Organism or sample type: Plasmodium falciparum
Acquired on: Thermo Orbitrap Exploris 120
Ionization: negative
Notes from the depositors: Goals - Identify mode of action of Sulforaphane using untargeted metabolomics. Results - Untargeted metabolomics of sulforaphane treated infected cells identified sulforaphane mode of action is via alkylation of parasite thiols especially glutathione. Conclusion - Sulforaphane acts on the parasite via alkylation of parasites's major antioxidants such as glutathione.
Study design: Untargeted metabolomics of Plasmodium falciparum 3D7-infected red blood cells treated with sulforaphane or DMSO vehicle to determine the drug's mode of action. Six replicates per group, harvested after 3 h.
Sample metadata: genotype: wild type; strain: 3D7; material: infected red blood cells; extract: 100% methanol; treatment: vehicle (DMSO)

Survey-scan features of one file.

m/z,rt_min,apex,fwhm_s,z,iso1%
623.403,8.85,6.2e5,16,1,35
717.485,8.85,1.7e5,26,-,-
970.708,8.85,1.5e5,23,1,31
283.256,8.85,6.6e4,16,-,-
189.088,8.87,2.2e5,16,-,-
893.410,8.87,1.0e5,13,1,37
273.109,8.87,6.7e4,16,-,-
641.425,8.87,6.6e4,13,-,-
591.344,8.88,4.0e5,24,1,30
513.210,8.88,2.7e5,16,1,27
279.099,8.88,2.3e5,16,-,-
745.513,8.88,1.2e5,18,-,-
863.598,8.88,7.8e4,12,-,-
969.705,8.90,2.5e5,25,-,-
232.083,8.90,2.3e5,15,-,-
637.430,8.90,2.2e5,12,1,44
187.097,8.90,2.2e5,30,-,-
176.002,8.90,1.6e5,13,-,-
892.406,8.91,2.1e5,14,-,-
245.114,8.91,1.8e5,25,-,-
445.699,8.91,1.4e5,12,2,52
354.128,8.91,7.5e4,17,-,-
534.197,8.93,1.3e5,13,1,25
817.512,8.93,8.3e4,24,1,50
352.064,8.93,8.0e4,15,-,-
667.440,8.94,2.0e5,15,1,42
423.152,8.94,1.1e5,16,-,-
396.181,8.94,9.9e4,15,-,-
597.387,8.96,1.5e5,101,-,-
219.099,8.96,1.2e5,23,-,-
227.104,8.96,1.1e5,24,-,-
543.234,8.96,7.8e4,15,-,-
855.365,8.97,8.1e4,17,1,56
893.608,8.97,7.3e4,20,1,59
116.928,8.99,5.8e5,5,-,-
179.056,8.99,1.7e5,17,-,-
168.050,8.99,1.1e5,88,-,-
134.895,8.99,8.0e4,6,-,-
577.328,9.00,3.8e5,19,1,28
171.077,9.00,9.9e4,20,-,-
201.077,9.00,9.1e4,49,-,-
469.206,9.00,8.4e4,15,-,-
130.087,9.02,6.4e5,7,-,-
426.192,9.02,1.3e5,15,-,-
293.114,9.02,9.5e4,23,-,-
417.163,9.02,6.5e4,17,-,-
444.210,9.03,3.0e5,15,1,16
157.025,9.05,1.2e5,16,-,-
124.991,9.08,1.3e5,17,-,-
225.064,9.08,8.1e4,17,-,-
496.216,9.08,7.0e4,15,-,-
357.141,9.08,6.7e4,90,-,-
514.350,9.09,2.3e5,29,1,23
194.906,9.09,2.0e5,4,-,-
587.231,9.09,1.0e5,12,-,-
803.497,9.09,9.2e4,17,-,-
514.292,9.09,8.8e4,25,-,-
93.020,9.09,6.5e4,11,-,-
449.234,9.11,1.6e5,25,-,-
258.098,9.11,9.5e4,17,-,-
350.103,9.11,8.2e4,15,-,-
414.170,9.12,2.6e5,15,-,-
82.278,9.12,2.3e5,27,-,-
514.304,9.12,2.2e5,18,-,-
743.504,9.12,8.8e4,28,-,-
462.246,9.14,2.7e5,30,-,-
403.555,9.14,8.8e4,16,-,-
130.087,9.15,4.4e5,43,-,-
718.306,9.15,2.7e5,15,1,40
82.389,9.15,8.2e4,25,-,-
448.230,9.17,7.3e5,26,-,-
356.171,9.17,1.9e5,25,-,-
260.089,9.17,1.6e5,13,-,-
364.118,9.17,1.2e5,14,-,-
378.134,9.17,9.8e4,15,-,-
760.514,9.17,7.9e4,20,-,-
273.076,9.18,2.7e5,19,-,-
808.119,9.18,1.1e5,14,1,32
93.020,9.18,6.8e4,8,-,-
288.156,9.20,1.8e5,28,-,-
258.182,9.22,1.1e5,15,-,-
742.499,9.23,4.7e5,27,-,-
514.357,9.23,9.1e4,28,-,-
242.078,9.23,7.9e4,19,-,-
375.142,9.25,6.8e4,16,-,-
514.344,9.26,2.1e5,5,-,-
744.556,9.29,1.0e5,24,-,-
194.906,9.31,7.0e5,4,-,-
795.433,9.31,3.6e5,4,-,-
587.231,9.31,2.3e5,5,-,-
134.895,9.31,2.0e5,6,-,-
117.929,9.31,1.8e5,5,-,-
114.936,9.31,6.9e4,14,-,-
283.078,9.32,9.9e4,15,-,-
225.099,9.34,5.8e5,18,1,12
93.020,9.34,7.2e4,30,-,-
254.067,9.35,9.4e4,19,-,-
473.311,9.37,8.8e4,68,-,-
422.171,9.38,7.9e4,14,-,-
549.305,9.38,6.3e4,61,-,-
211.084,9.40,7.3e5,18,1,11
377.142,9.40,2.1e5,90,-,-
246.109,9.40,8.0e4,19,-,-
175.072,9.41,2.8e5,19,-,-
627.409,9.43,1.1e5,12,1,31
216.099,9.43,7.7e4,27,-,-
359.157,9.46,1.0e5,17,-,-
166.984,9.46,9.7e4,98,-,-
201.124,9.46,9.6e4,15,-,-
245.114,9.49,6.4e5,20,-,-
128.072,9.49,3.5e5,15,-,-
251.115,9.49,3.1e5,16,-,-
589.328,9.49,1.2e5,76,-,-
503.352,9.49,6.9e4,42,-,-
689.428,9.50,2.5e5,29,-,-
378.097,9.50,1.1e5,15,-,-
970.708,9.52,1.2e5,56,-,-
167.058,9.52,1.1e5,96,-,-
224.056,9.53,2.3e5,15,-,-
592.347,9.53,1.0e5,50,-,-
631.248,9.53,9.8e4,15,-,-
373.209,9.53,8.5e4,19,-,-
246.118,9.53,7.8e4,17,-,-
580.284,9.53,7.0e4,20,-,-
984.724,9.53,6.6e4,33,-,-
679.504,9.55,1.6e5,106,-,-
601.382,9.55,7.6e4,17,-,-
180.067,9.55,7.5e4,13,-,-
504.210,9.55,6.9e4,15,-,-
716.474,9.57,9.3e4,33,-,-
203.092,9.57,6.7e4,49,-,-
149.045,9.58,4.8e5,15,-,-
969.705,9.58,2.2e5,52,-,-
145.062,9.58,1.2e5,16,-,-
533.253,9.58,9.7e4,55,-,-
668.333,9.58,9.2e4,13,-,-
773.486,9.58,6.6e4,51,-,-
386.238,9.60,3.7e5,59,-,-
75.278,9.60,8.3e4,98,-,-
713.474,9.61,7.1e5,47,1,40
205.083,9.61,5.3e5,16,-,-
955.689,9.61,3.1e5,53,1,63
745.542,9.61,2.0e5,47,-,-
308.057,9.61,1.4e5,90,-,-
206.047,9.61,1.4e5,81,-,-
426.163,9.61,1.3e5,13,-,-
657.420,9.61,9.7e4,19,-,-
235.121,9.61,9.1e4,35,-,-
82.616,9.61,9.1e4,48,-,-
742.425,9.61,7.1e4,15,-,-
591.343,9.63,3.4e5,63,-,-
330.061,9.63,2.0e5,15,-,-
745.513,9.63,1.6e5,47,-,-
611.403,9.63,1.4e5,55,-,-
663.425,9.63,9.3e4,34,-,-
200.056,9.63,8.6e4,19,-,-
81.059,9.64,1.5e5,49,-,-
771.568,9.64,9.8e4,47,-,-
209.067,9.64,7.2e4,19,-,-
715.470,9.66,2.2e5,48,-,-
572.080,9.66,1.4e5,14,-,-
398.130,9.67,6.9e4,16,-,-
389.168,9.69,2.3e5,16,1,16
172.958,9.69,1.3e5,58,-,-
337.104,9.69,1.0e5,15,-,-
241.094,9.69,9.8e4,18,-,-
100.986,9.69,6.8e4,70,-,-
261.138,9.70,7.7e4,47,-,-
236.078,9.72,3.8e5,16,-,-
105.019,9.72,1.2e5,19,-,-
342.076,9.73,1.5e5,14,-,-
150.042,9.75,1.2e5,13,-,-
87.009,9.76,6.6e5,23,-,-
855.545,9.76,1.9e5,17,-,-
631.382,9.76,8.0e4,17,-,-
761.512,9.76,6.4e4,55,-,-
575.312,9.78,5.8e5,63,-,-
547.317,9.79,2.9e5,83,-,-
302.136,9.79,1.6e5,14,-,-
444.246,9.79,1.0e5,17,-,-
624.337,9.79,7.5e4,30,-,-
931.591,9.79,6.7e4,16,1,56
253.086,9.81,7.2e5,17,1,8
630.380,9.81,4.0e5,22,-,-
705.423,9.81,2.3e5,16,-,-
511.111,9.81,1.8e5,13,-,-
464.174,9.81,9.3e4,15,-,-
494.189,9.81,8.9e4,17,-,-
563.282,9.81,7.1e4,17,-,-
472.089,9.81,6.8e4,13,-,-
746.516,9.82,9.3e4,46,-,-
593.323,9.84,2.9e5,51,-,-
576.316,9.84,1.7e5,64,-,-
320.092,9.84,1.3e5,13,-,-
856.549,9.84,1.0e5,21,-,-
697.380,9.86,1.8e5,16,1,34
316.115,9.86,1.6e5,14,-,-
983.720,9.86,9.1e4,48,-,-
275.068,9.86,7.5e4,18,-,-
623.333,9.87,1.8e5,82,-,-
